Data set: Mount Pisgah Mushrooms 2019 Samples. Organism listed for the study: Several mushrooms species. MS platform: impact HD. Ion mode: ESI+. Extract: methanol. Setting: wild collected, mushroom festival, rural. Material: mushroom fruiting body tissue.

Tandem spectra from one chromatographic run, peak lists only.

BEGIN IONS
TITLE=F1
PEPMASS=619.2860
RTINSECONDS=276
283.006 100
337.264 49
540.005 37
338.267 18
558.014 17
477.985 15
619.287 14
475.990 9
339.270 7
335.211 7
455.981 7
331.178 7
284.008 7
393.964 7
END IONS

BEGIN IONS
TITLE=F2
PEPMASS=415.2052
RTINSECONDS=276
119.060 100
283.099 14
120.063 14
413.310 13
135.057 12
107.058 9
105.007 9
262.168 8
353.190 6
91.025 6
412.321 5
413.228 5
117.045 5
121.071 5
END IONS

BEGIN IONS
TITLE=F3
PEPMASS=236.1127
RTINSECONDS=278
166.029 100
108.018 44
236.112 39
167.032 12
105.007 8
133.999 8
152.048 7
106.002 6
138.033 6
105.042 6
132.060 6
134.079 6
93.041 5
177.122 5
END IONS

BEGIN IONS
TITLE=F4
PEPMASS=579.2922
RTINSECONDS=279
154.989 100
337.265 39
263.223 24
98.956 19
245.211 15
338.266 11
317.052 10
95.058 9
109.074 8
123.091 7
264.227 6
161.111 5
175.128 5
135.093 5
END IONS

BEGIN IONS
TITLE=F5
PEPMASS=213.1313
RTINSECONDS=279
125.035 100
111.017 84
135.056 43
135.092 35
93.041 25
107.059 25
97.037 23
91.025 22
163.090 22
145.078 16
109.038 15
105.042 15
139.052 14
138.044 12
END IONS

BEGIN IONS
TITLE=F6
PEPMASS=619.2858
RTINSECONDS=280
619.286 100
283.006 66
337.265 59
439.217 43
264.995 28
338.268 26
540.005 21
457.228 21
339.270 16
440.221 15
176.972 12
203.034 10
357.047 8
477.986 7
END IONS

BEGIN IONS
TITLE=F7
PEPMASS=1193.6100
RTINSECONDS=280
337.264 100
338.268 22
579.292 13
561.280 7
263.224 7
154.989 6
317.053 6
335.064 5
END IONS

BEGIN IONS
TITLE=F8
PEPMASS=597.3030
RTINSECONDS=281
337.264 100
338.267 26
154.988 16
263.223 7
98.956 6
261.022 5
95.057 5
335.065 4
173.001 4
END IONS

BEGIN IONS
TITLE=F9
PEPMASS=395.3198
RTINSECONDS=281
115.061 100
116.045 54
378.293 32
70.033 28
133.074 13
395.319 9
379.297 9
359.298 7
377.307 6
95.057 6
81.040 5
97.048 4
232.079 4
117.048 4
END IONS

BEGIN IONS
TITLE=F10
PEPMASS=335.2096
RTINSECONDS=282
333.194 100
335.207 38
95.057 24
133.078 24
263.150 24
179.122 23
137.037 22
135.055 22
321.233 21
123.055 21
173.112 20
135.092 20
284.114 19
105.043 19
END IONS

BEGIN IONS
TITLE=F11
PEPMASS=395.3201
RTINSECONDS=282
115.060 100
116.044 56
70.033 32
378.291 29
232.080 16
133.075 12
393.251 7
395.318 7
81.040 6
95.058 6
359.297 6
379.297 6
377.310 5
375.294 5
END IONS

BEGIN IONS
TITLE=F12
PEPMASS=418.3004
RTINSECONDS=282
156.055 100
110.045 89
418.299 15
157.057 7
111.048 6
372.292 4
END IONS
